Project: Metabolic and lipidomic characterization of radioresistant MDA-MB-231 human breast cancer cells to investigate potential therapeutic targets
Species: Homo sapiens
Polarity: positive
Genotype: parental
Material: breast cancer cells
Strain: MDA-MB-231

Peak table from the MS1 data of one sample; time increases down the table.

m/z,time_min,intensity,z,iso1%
776.2,1.43,2.0e4,-,-
831.8,1.43,2.0e4,-,-
721.6,1.43,1.9e4,-,-
1044.2,1.43,1.7e4,-,-
521.8,1.43,1.6e4,-,-
586.1,1.43,1.5e4,-,-
594.2,1.43,2.5e4,-,-
1033.6,1.43,1.6e4,-,-
1054.5,1.43,1.6e4,-,-
754.7,1.43,1.5e4,-,-
592.4,1.43,2.3e4,-,-
580.7,1.43,1.7e4,-,-
768.7,1.43,1.6e4,-,-
1042.9,1.43,1.5e4,-,-
735.6,1.43,1.5e4,-,-
721.4,1.43,2.4e4,-,-
815.2,1.43,2.3e4,-,-
798.6,1.43,2.2e4,-,-
1069.4,1.43,2.0e4,1,58
607.8,1.43,1.7e4,-,-
804.9,1.44,2.8e4,-,-
1014.3,1.44,2.5e4,-,-
796.1,1.44,2.3e4,-,-
824.9,1.44,2.1e4,-,-
597.0,1.44,1.9e4,-,-
1037.8,1.44,1.6e4,-,-
830.6,1.44,1.6e4,-,-
706.5,1.44,2.2e4,1,59
793.3,1.44,1.9e4,-,-
623.3,1.44,1.7e4,-,-
812.5,1.44,1.6e4,-,-
578.4,1.44,3.0e4,-,-
834.6,1.44,2.4e4,-,-
797.8,1.44,1.6e4,-,-
606.5,1.44,1.5e4,-,-
809.4,1.44,1.5e4,-,-
718.7,1.44,1.5e4,-,-
685.2,1.44,2.7e4,-,-
768.5,1.44,2.3e4,-,-
986.2,1.44,2.3e4,-,-
811.5,1.44,1.8e4,-,-
797.1,1.44,1.8e4,-,-
1037.0,1.44,1.8e4,1,74
795.8,1.44,1.6e4,-,-
833.2,1.44,2.1e4,-,-
703.2,1.44,1.6e4,-,-
823.6,1.44,1.5e4,-,-
705.3,1.44,1.5e4,-,-
846.6,1.45,2.2e4,-,-
835.2,1.45,2.0e4,-,-
606.7,1.45,1.9e4,-,-
704.6,1.45,1.8e4,-,-
1039.3,1.45,1.7e4,-,-
776.5,1.45,1.6e4,-,-
685.0,1.45,1.5e4,-,-
593.4,1.45,2.3e4,-,-
783.4,1.45,1.9e4,-,-
986.5,1.45,2.0e4,1,69
704.6,1.45,1.8e4,-,-
811.7,1.45,1.7e4,-,-
642.9,1.45,1.5e4,-,-
790.2,1.45,2.2e4,-,-
748.4,1.45,2.1e4,-,-
1040.1,1.45,1.9e4,1,89
794.4,1.45,1.8e4,-,-
812.5,1.45,1.8e4,-,-
734.0,1.45,1.7e4,-,-
537.2,1.45,1.7e4,-,-
782.8,1.45,2.1e4,-,-
842.7,1.45,2.0e4,-,-
985.0,1.45,1.8e4,-,-
1041.9,1.45,1.7e4,-,-
522.3,1.45,1.7e4,-,-
792.5,1.45,1.7e4,-,-
684.1,1.45,1.7e4,-,-
532.4,1.45,1.6e4,-,-
818.1,1.46,3.0e4,-,-
1014.1,1.46,2.7e4,-,-
808.5,1.46,2.1e4,-,-
565.2,1.46,1.7e4,1,55
911.7,1.46,1.6e4,-,-
624.5,1.46,1.6e4,-,-
719.5,1.46,1.9e4,-,-
1081.3,1.46,1.5e4,-,-
759.7,1.46,2.4e4,-,-
703.5,1.46,2.0e4,-,-
598.6,1.46,1.7e4,-,-
773.3,1.46,1.7e4,-,-
904.3,1.46,1.6e4,-,-
687.3,1.46,1.6e4,-,-
775.6,1.46,1.6e4,-,-
791.9,1.46,1.6e4,-,-
685.7,1.46,1.5e4,-,-
532.2,1.46,2.9e4,-,-
592.6,1.46,2.5e4,-,-
750.4,1.46,1.8e4,-,-
1034.4,1.46,1.6e4,-,-
1027.7,1.46,1.6e4,-,-
612.8,1.46,2.4e4,-,-
816.1,1.46,1.9e4,-,-
1028.0,1.46,1.8e4,-,-
797.2,1.46,1.5e4,-,-
564.2,1.47,2.1e4,-,-
562.7,1.47,1.9e4,-,-
706.5,1.47,2.4e4,-,-
590.8,1.47,1.6e4,-,-
816.9,1.47,2.8e4,-,-
1169.4,1.47,2.2e4,-,-
679.9,1.47,2.0e4,-,-
806.3,1.47,2.0e4,-,-
812.6,1.47,1.8e4,-,-
813.6,1.47,1.8e4,-,-
522.6,1.47,1.7e4,-,-
590.6,1.47,1.7e4,-,-
779.3,1.47,1.6e4,-,-
830.4,1.47,1.6e4,-,-
770.4,1.47,1.5e4,-,-
796.5,1.47,2.4e4,-,-
794.6,1.47,1.9e4,-,-
598.7,1.47,1.8e4,-,-
835.3,1.47,1.8e4,-,-
692.8,1.47,1.6e4,-,-
843.1,1.47,1.6e4,-,-
798.9,1.48,2.6e4,-,-
732.0,1.48,1.9e4,-,-
782.3,1.48,1.8e4,-,-
1072.2,1.48,1.7e4,-,-
772.5,1.48,1.7e4,-,-
642.2,1.48,1.5e4,-,-
762.5,1.48,2.5e4,-,-
814.6,1.48,2.4e4,-,-
577.0,1.48,2.1e4,-,-
624.8,1.48,2.1e4,-,-
795.5,1.48,1.8e4,-,-
805.0,1.48,3.0e4,1,44
611.8,1.48,2.1e4,-,-
754.5,1.48,1.8e4,-,-
632.9,1.48,1.8e4,-,-
718.7,1.48,1.7e4,-,-
1080.7,1.48,1.7e4,-,-
809.0,1.48,1.6e4,-,-
826.1,1.48,1.6e4,-,-
785.1,1.48,2.7e4,-,-
805.3,1.48,2.6e4,1,50
768.4,1.48,2.5e4,-,-
808.6,1.48,2.4e4,-,-
824.5,1.48,2.0e4,-,-
1034.8,1.48,1.7e4,-,-
578.3,1.48,2.8e4,-,-
758.2,1.48,2.8e4,-,-
796.7,1.48,2.8e4,-,-
810.5,1.48,2.6e4,-,-
815.2,1.48,2.5e4,-,-
833.6,1.48,2.4e4,-,-
809.9,1.48,2.2e4,1,69
585.2,1.48,2.1e4,-,-
1169.3,1.48,2.0e4,-,-
622.9,1.48,1.9e4,-,-
614.0,1.48,1.8e4,-,-
744.6,1.48,1.7e4,-,-
704.2,1.48,1.7e4,-,-
836.4,1.48,1.7e4,-,-
1040.5,1.48,1.6e4,1,69
633.3,1.48,1.6e4,-,-
1071.3,1.48,1.5e4,-,-
821.8,1.48,1.5e4,-,-
1057.0,1.48,1.5e4,-,-
1035.5,1.49,2.1e4,-,-
806.0,1.49,1.9e4,-,-
1057.5,1.49,1.6e4,1,99
827.3,1.49,1.6e4,-,-
591.6,1.49,1.5e4,-,-
782.5,1.49,3.1e4,-,-
480.6,1.49,1.6e4,-,-
677.1,1.49,1.6e4,-,-
734.5,1.49,2.8e4,-,-
810.2,1.49,1.8e4,-,-
624.5,1.49,1.7e4,-,-
625.4,1.49,1.6e4,-,-
792.0,1.49,1.6e4,-,-
639.2,1.49,1.5e4,-,-
623.6,1.49,1.5e4,-,-
593.1,1.49,2.3e4,-,-
532.4,1.49,2.1e4,-,-
943.8,1.49,1.5e4,-,-
611.4,1.49,3.0e4,-,-
1014.7,1.49,2.1e4,-,-
775.3,1.49,1.9e4,-,-
615.0,1.49,1.8e4,1,62
812.5,1.49,1.8e4,-,-
616.4,1.49,1.7e4,-,-
575.6,1.49,1.6e4,-,-
532.2,1.50,3.1e4,-,-
985.4,1.50,2.6e4,-,-
580.1,1.50,1.7e4,-,-
806.3,1.50,2.1e4,-,-
985.7,1.50,1.9e4,-,-
775.4,1.50,1.7e4,-,-
775.8,1.50,1.5e4,-,-
769.5,1.50,1.5e4,-,-
1044.7,1.50,1.5e4,-,-
609.1,1.50,3.0e4,-,-
806.7,1.50,2.0e4,-,-
641.2,1.50,1.8e4,-,-
746.0,1.50,1.7e4,-,-
1033.7,1.50,1.7e4,-,-
639.3,1.50,1.6e4,-,-
1037.2,1.50,1.6e4,1,71
563.2,1.50,3.0e4,-,-
607.1,1.50,2.2e4,-,-
585.1,1.50,1.9e4,-,-
1008.4,1.50,1.9e4,-,-
564.1,1.50,1.9e4,-,-
836.3,1.50,1.7e4,-,-
686.2,1.50,1.7e4,-,-
629.1,1.50,1.7e4,-,-
624.2,1.50,1.6e4,-,-
579.7,1.50,1.5e4,-,-
703.5,1.50,2.2e4,-,-
816.0,1.50,2.1e4,-,-
612.4,1.50,1.9e4,-,-
579.3,1.50,1.8e4,-,-
632.4,1.50,1.5e4,-,-
595.2,1.51,2.7e4,-,-
576.9,1.51,2.7e4,-,-
627.1,1.51,2.6e4,-,-
747.0,1.51,1.8e4,-,-
1039.4,1.51,1.8e4,-,-
522.1,1.51,1.6e4,-,-
504.6,1.51,2.3e4,-,-
625.1,1.51,2.2e4,-,-
896.4,1.51,2.0e4,-,-
896.8,1.51,1.9e4,-,-
1043.3,1.51,1.9e4,-,-
1070.6,1.51,1.6e4,-,-
773.1,1.51,1.5e4,-,-
733.6,1.51,2.9e4,-,-
594.4,1.51,2.7e4,-,-
796.1,1.51,1.9e4,-,-
707.6,1.51,1.5e4,-,-
626.3,1.51,1.8e4,-,-
792.5,1.51,1.8e4,-,-
612.1,1.51,1.8e4,-,-
1060.7,1.51,1.7e4,-,-
1014.8,1.51,1.6e4,-,-
677.0,1.51,1.6e4,-,-
835.5,1.52,1.8e4,-,-
797.2,1.52,1.7e4,-,-
776.2,1.52,1.7e4,-,-
629.0,1.52,1.5e4,-,-
718.2,1.52,2.4e4,-,-
789.8,1.52,2.4e4,-,-
895.8,1.52,2.1e4,-,-
774.3,1.52,1.9e4,-,-
1054.8,1.52,1.8e4,-,-
1038.6,1.52,1.8e4,-,-
766.4,1.52,1.7e4,-,-
850.8,1.52,1.6e4,-,-
1037.3,1.52,1.5e4,-,-
768.4,1.52,2.1e4,-,-
597.9,1.52,1.7e4,-,-
823.3,1.52,1.6e4,-,-
834.8,1.52,1.6e4,-,-
895.4,1.52,2.3e4,-,-
1085.0,1.52,1.5e4,-,-
799.3,1.52,2.4e4,-,-
687.3,1.52,1.6e4,1,62
748.5,1.53,2.1e4,-,-
790.6,1.53,1.9e4,1,65
983.2,1.53,1.7e4,-,-
580.8,1.53,1.5e4,-,-
816.2,1.53,2.9e4,-,-
1168.3,1.53,2.0e4,-,-
985.2,1.53,2.0e4,-,-
704.4,1.53,2.0e4,-,-
805.6,1.53,1.9e4,-,-
744.2,1.53,1.8e4,-,-
598.2,1.53,1.7e4,-,-
1167.9,1.53,1.7e4,-,-
772.7,1.53,1.6e4,-,-
744.5,1.53,1.5e4,-,-
592.8,1.53,2.9e4,-,-
626.6,1.53,2.6e4,-,-
607.7,1.53,2.1e4,-,-
830.8,1.53,1.8e4,-,-
522.4,1.53,1.8e4,-,-
1033.2,1.53,1.7e4,-,-
799.2,1.53,1.7e4,-,-
1043.6,1.53,1.6e4,-,-
840.6,1.53,1.6e4,-,-
598.4,1.53,1.6e4,-,-
595.0,1.53,3.0e4,-,-
612.2,1.53,2.2e4,-,-
1030.3,1.53,1.9e4,1,56
590.5,1.53,1.8e4,-,-
806.7,1.53,1.7e4,-,-
810.6,1.53,2.8e4,-,-
609.6,1.53,2.7e4,-,-
895.7,1.53,2.6e4,-,-
718.5,1.53,2.1e4,-,-
640.2,1.53,1.8e4,-,-
1034.2,1.53,1.8e4,-,-
1071.4,1.53,1.8e4,-,-
537.2,1.53,1.6e4,-,-
826.2,1.53,1.6e4,-,-
758.1,1.54,2.6e4,-,-
822.9,1.54,2.3e4,-,-
986.4,1.54,2.2e4,-,-
1036.0,1.54,2.0e4,-,-
508.6,1.54,2.7e4,-,-
796.8,1.54,2.0e4,-,-
1040.2,1.54,1.9e4,1,75
825.2,1.54,1.7e4,-,-
1015.6,1.54,1.6e4,-,-
1036.7,1.54,2.6e4,1,72
794.5,1.54,2.0e4,-,-
532.3,1.54,2.0e4,-,-
584.9,1.54,1.9e4,-,-
677.4,1.54,1.9e4,-,-
485.2,1.54,1.7e4,-,-
986.4,1.54,1.7e4,-,-
813.5,1.54,1.7e4,-,-
1041.7,1.54,1.7e4,1,93
685.5,1.54,1.6e4,-,-
817.3,1.54,3.1e4,-,-
785.4,1.54,2.6e4,-,-
808.5,1.54,2.5e4,-,-
790.3,1.54,2.2e4,-,-
628.0,1.54,1.8e4,-,-
797.6,1.54,1.8e4,-,-
617.0,1.54,1.7e4,-,-
606.9,1.54,1.7e4,-,-
614.2,1.54,1.6e4,-,-
896.8,1.54,1.5e4,-,-
1009.0,1.55,3.0e4,-,-
782.6,1.55,2.8e4,-,-
809.4,1.55,2.4e4,-,-
1129.7,1.55,2.0e4,-,-
825.4,1.55,1.8e4,-,-
1035.1,1.55,1.7e4,-,-
623.0,1.55,1.7e4,-,-
599.3,1.55,1.7e4,-,-
623.4,1.55,1.6e4,-,-
566.2,1.55,1.6e4,-,-
793.2,1.55,1.6e4,-,-
836.0,1.55,1.6e4,-,-
834.9,1.55,1.6e4,-,-
615.4,1.55,1.5e4,-,-
627.6,1.55,1.5e4,-,-
685.9,1.55,1.5e4,-,-
586.2,1.55,1.5e4,-,-
808.7,1.55,2.6e4,-,-
832.8,1.55,2.6e4,-,-
612.0,1.55,2.5e4,-,-
625.0,1.55,2.4e4,-,-
593.3,1.55,2.2e4,-,-
812.5,1.55,2.2e4,-,-
592.1,1.55,2.0e4,-,-
624.0,1.55,2.0e4,-,-
896.6,1.55,2.0e4,-,-
778.2,1.55,1.8e4,-,-
748.2,1.55,1.6e4,-,-
1034.4,1.55,1.6e4,-,-
522.6,1.55,1.5e4,-,-
523.9,1.55,1.5e4,-,-
1072.5,1.55,1.5e4,-,-
562.8,1.55,2.6e4,-,-
1036.1,1.55,2.3e4,-,-
577.9,1.55,2.2e4,-,-
704.5,1.55,1.9e4,-,-
825.4,1.55,1.8e4,-,-
627.9,1.55,1.7e4,-,-
985.6,1.55,1.7e4,-,-
831.2,1.55,1.6e4,-,-
718.8,1.55,1.6e4,-,-
1055.0,1.55,1.6e4,-,-
626.5,1.55,1.6e4,-,-
614.6,1.55,1.5e4,-,-
759.0,1.55,2.8e4,-,-
595.4,1.55,2.7e4,-,-
822.2,1.55,2.1e4,-,-
944.0,1.55,1.7e4,-,-
757.7,1.55,1.6e4,-,-
687.3,1.55,1.5e4,-,-
813.2,1.55,1.5e4,-,-
563.0,1.55,2.9e4,-,-
783.6,1.55,2.5e4,-,-
762.8,1.55,2.5e4,-,-
821.1,1.55,2.1e4,-,-
615.1,1.55,2.0e4,-,-
769.5,1.55,1.5e4,1,70
799.9,1.56,2.7e4,-,-
774.9,1.56,2.4e4,-,-
822.6,1.56,2.3e4,1,68
641.2,1.56,2.2e4,-,-
796.5,1.56,2.0e4,-,-
677.1,1.56,1.7e4,-,-
752.3,1.56,1.5e4,-,-
643.3,1.56,1.5e4,-,-
721.1,1.56,2.2e4,1,62
